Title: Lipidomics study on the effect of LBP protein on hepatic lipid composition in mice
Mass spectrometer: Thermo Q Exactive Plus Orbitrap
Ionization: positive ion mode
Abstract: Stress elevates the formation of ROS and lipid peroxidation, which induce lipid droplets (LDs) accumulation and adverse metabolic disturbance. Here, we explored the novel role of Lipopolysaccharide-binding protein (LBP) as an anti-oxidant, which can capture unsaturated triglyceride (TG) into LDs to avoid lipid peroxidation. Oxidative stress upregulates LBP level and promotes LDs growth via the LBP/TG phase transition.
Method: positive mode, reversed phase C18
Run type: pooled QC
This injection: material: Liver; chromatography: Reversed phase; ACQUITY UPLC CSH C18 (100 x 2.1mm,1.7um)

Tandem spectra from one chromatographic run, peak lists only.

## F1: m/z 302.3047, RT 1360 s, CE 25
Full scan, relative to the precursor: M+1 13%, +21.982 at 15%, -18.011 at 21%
[79.0899,2];
[81.8832,3];
[197.9141,2];
[302.3039,100]

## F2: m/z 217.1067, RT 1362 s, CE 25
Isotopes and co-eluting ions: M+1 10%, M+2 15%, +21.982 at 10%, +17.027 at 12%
[83.0494,8];
[89.0598,6];
[99.0117,3];
[101.0594,4];
[111.0442,31];
[129.0544,9];
[155.0700,52];
[173.0807,56];
[199.0956,6];
[217.1054,100]

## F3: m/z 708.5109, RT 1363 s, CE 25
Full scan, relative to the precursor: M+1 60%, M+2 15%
[114.9503,8];
[159.0768,9];
[301.2342,9];
[487.2201,8];
[495.2643,92];
[505.6661,8];
[551.3278,92];
[607.3932,100];
[663.4528,69]

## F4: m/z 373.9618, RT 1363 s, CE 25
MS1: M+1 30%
[276.8725,16];
[301.2242,21];
[308.8988,100];
[331.9144,26]

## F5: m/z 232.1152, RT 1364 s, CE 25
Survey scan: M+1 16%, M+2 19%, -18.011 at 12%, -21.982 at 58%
[139.0847,2];
[232.1150,100]

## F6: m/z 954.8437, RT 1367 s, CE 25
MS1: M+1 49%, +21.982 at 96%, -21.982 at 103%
[77.0787,29];
[86.8731,31];
[102.1280,33];
[110.9502,36];
[168.0611,44];
[301.2159,100];
[433.4821,29]

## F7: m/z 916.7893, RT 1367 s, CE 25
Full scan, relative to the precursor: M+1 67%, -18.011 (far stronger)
[79.2570,63];
[81.3490,75];
[82.7343,66];
[92.4713,71];
[98.2785,100];
[102.3511,66];
[119.4616,67];
[133.7179,88];
[230.6273,80];
[230.6688,79];
[277.2138,75];
[615.4902,92]

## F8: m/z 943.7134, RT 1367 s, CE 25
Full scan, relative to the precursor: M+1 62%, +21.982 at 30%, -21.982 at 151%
[88.1123,26];
[144.9116,20];
[301.2285,47];
[717.7963,16];
[943.7216,100]

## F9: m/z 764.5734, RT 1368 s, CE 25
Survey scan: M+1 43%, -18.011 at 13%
[102.1280,100];
[109.1010,5];
[301.2329,9];
[467.3742,6];
[491.3748,10];
[547.6671,4];
[575.5018,11];
[623.5038,30]

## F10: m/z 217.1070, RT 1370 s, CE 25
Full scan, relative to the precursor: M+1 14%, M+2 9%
[83.0492,4];
[89.0597,7];
[101.0598,7];
[110.9381,3];
[111.0442,24];
[129.0545,10];
[155.0700,54];
[173.0805,68];
[199.0962,8];
[217.1055,100]

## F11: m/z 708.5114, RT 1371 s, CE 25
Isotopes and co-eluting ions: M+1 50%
[102.0041,6];
[107.8703,5];
[139.0251,6];
[245.2915,6];
[273.0969,7];
[301.2256,7];
[439.1981,10];
[495.2657,70];
[541.2758,7];
[551.3267,93];
[575.4961,9];
[607.3904,100];
[663.4531,65]

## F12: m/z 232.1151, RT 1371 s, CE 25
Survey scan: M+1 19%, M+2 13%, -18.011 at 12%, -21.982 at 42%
[91.1183,2];
[232.1150,100]

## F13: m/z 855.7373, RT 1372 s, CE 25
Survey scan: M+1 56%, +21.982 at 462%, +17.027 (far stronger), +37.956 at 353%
[184.0741,7];
[301.2085,8];
[301.2420,10];
[304.3150,6];
[404.2100,6];
[436.1220,5];
[577.5218,13];
[599.5004,11];
[612.0168,6];
[855.7383,100]

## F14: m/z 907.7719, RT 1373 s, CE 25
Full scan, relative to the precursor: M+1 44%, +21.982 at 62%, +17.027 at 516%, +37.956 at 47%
[81.0701,3];
[100.8603,3];
[101.0059,2];
[101.0855,2];
[104.8896,2];
[191.1104,2];
[301.2324,7];
[333.2046,4];
[359.0269,4];
[500.9546,3];
[603.5333,5];
[606.5526,4];
[625.5087,9];
[748.5956,3];
[907.7687,100]

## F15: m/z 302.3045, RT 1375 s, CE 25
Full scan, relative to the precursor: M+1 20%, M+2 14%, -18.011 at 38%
[110.9401,4];
[302.3046,100]

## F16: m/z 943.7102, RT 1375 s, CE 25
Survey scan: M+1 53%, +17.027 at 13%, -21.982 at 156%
[88.1125,37];
[157.9194,21];
[230.9335,23];
[264.7136,17];
[301.2182,18];
[322.8539,19];
[443.4646,17];
[553.0331,22];
[943.7158,100]

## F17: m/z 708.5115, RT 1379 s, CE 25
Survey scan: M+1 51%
[301.2115,24];
[309.7159,7];
[439.2020,10];
[495.2641,70];
[551.3253,98];
[607.3891,100];
[663.4523,69]

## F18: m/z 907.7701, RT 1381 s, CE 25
[100.8600,4];
[182.1961,3];
[228.7662,6];
[357.0731,4];
[359.7885,4];
[603.5318,6];
[625.5105,9];
[729.8792,3];
[739.9943,4];
[756.6924,3];
[801.3820,3];
[907.7683,100]

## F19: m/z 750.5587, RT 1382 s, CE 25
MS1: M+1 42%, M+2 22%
[88.1126,100];
[110.9432,9];
[120.0382,9];
[157.8783,9];
[187.9095,10];
[212.8315,11];
[228.8119,14];
[279.2309,10];
[453.3595,18]

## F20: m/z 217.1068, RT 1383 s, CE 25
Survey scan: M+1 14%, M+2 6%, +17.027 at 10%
[80.9480,3];
[83.0497,5];
[89.0599,8];
[101.0595,6];
[110.9341,3];
[111.0442,28];
[127.0738,3];
[129.0544,10];
[133.1014,3];
[147.1155,3];
[155.0699,58];
[173.0806,62];
[199.0955,8];
[217.1055,100]

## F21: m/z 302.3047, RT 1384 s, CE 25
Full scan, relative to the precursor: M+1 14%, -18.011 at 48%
[187.0150,3];
[302.3039,100]

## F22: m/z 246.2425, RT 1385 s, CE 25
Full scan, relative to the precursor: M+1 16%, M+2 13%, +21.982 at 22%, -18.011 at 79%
[127.1273,3];
[246.2423,100]

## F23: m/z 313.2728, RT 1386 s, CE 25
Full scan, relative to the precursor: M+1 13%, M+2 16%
[81.0702,14];
[83.0858,10];
[85.1016,12];
[95.0855,12];
[97.1018,9];
[109.1015,13];
[123.1173,5];
[127.8856,6];
[256.1320,7];
[271.2245,13];
[301.2189,14];
[313.2721,100]

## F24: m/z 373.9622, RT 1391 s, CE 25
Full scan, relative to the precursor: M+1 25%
[301.2078,36];
[301.2474,33];
[308.8990,100];
[331.9138,27]

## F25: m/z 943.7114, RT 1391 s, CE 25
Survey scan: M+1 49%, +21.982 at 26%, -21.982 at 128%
[88.1123,56];
[301.2076,53];
[301.2469,46];
[359.1786,30];
[918.0547,29];
[943.7141,100]

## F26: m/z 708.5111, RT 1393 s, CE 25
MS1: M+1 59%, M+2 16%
[93.9734,8];
[220.2087,8];
[439.2035,9];
[454.9768,9];
[495.2662,75];
[551.3286,100];
[602.4627,7];
[603.0200,9];
[607.3917,79];
[663.4498,63]

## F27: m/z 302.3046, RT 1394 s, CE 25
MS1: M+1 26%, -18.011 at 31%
[99.9610,4];
[101.0203,4];
[129.9562,3];
[302.3040,100]

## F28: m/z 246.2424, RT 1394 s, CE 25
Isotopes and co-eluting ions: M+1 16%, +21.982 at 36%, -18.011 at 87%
[110.9469,3];
[246.2423,100]

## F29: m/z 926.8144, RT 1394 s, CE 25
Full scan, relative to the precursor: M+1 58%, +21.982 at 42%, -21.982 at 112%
[81.0701,43];
[94.0443,31];
[95.0860,49];
[109.1010,36];
[184.0724,39];
[230.0763,54];
[293.9685,37];
[301.2260,44];
[577.5142,61];
[599.4975,46];
[603.5304,53];
[605.5453,62];
[627.5289,100];
[629.5516,71]

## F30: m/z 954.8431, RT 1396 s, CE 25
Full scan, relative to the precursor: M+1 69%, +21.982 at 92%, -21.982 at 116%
[126.0110,43];
[301.2118,99];
[301.2491,100];
[402.8709,47];
[531.5974,56];
[766.1318,52];
[784.8190,53]

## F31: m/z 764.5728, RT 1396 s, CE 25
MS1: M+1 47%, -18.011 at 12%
[102.1279,100];
[301.2350,14];
[467.3713,7];
[491.3749,5];
[575.5012,7];
[623.5023,24]

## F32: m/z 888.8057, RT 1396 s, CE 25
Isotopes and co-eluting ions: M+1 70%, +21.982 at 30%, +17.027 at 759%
[81.0704,49];
[95.0855,37];
[109.1011,42];
[110.9467,40];
[226.8916,73];
[226.9167,74];
[261.1855,35];
[301.2231,70];
[566.5550,37];
[575.4967,94];
[577.5222,35];
[589.5127,85];
[591.5256,100];
[601.5175,64];
[615.5046,48];
[662.4871,39]

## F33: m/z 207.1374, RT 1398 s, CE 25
[189.0903,50];
[189.1628,100];
[207.1373,99]

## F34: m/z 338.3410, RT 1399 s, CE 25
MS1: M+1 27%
[81.0703,26];
[269.9100,21];
[303.3040,24];
[338.3398,100]

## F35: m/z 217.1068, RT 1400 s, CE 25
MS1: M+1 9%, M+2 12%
[83.0496,4];
[89.0598,7];
[101.0598,7];
[111.0441,30];
[129.0545,13];
[133.1010,3];
[147.1162,3];
[155.0700,67];
[173.0806,65];
[199.0953,7];
[217.1053,100]

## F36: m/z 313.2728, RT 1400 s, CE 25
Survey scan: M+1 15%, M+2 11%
[81.0703,15];
[85.1016,11];
[95.0855,17];
[109.1017,9];
[123.1164,8];
[137.1332,7];
[227.8048,7];
[228.9898,9];
[271.2256,15];
[281.7568,6];
[313.2718,100]

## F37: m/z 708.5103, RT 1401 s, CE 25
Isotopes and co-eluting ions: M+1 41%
[97.9322,8];
[379.0304,8];
[495.2632,72];
[551.3274,100];
[607.3899,85];
[663.4499,69]

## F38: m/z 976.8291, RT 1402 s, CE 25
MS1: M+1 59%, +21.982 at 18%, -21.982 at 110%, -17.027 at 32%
[228.1128,100];
[315.3683,70];
[570.4940,67]

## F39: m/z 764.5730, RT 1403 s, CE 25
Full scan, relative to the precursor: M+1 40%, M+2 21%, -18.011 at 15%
[102.1278,100];
[301.2385,10];
[388.7888,4];
[467.3686,7];
[491.3690,8];
[515.0715,4];
[575.5007,5];
[623.5070,19]

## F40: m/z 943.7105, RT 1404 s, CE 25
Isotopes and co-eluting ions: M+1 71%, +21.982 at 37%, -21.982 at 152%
[88.1125,20];
[110.9448,22];
[115.8727,14];
[128.0488,14];
[138.0064,14];
[159.1121,13];
[310.8916,17];
[384.3470,13];
[395.4241,14];
[404.2787,14];
[943.7173,100]
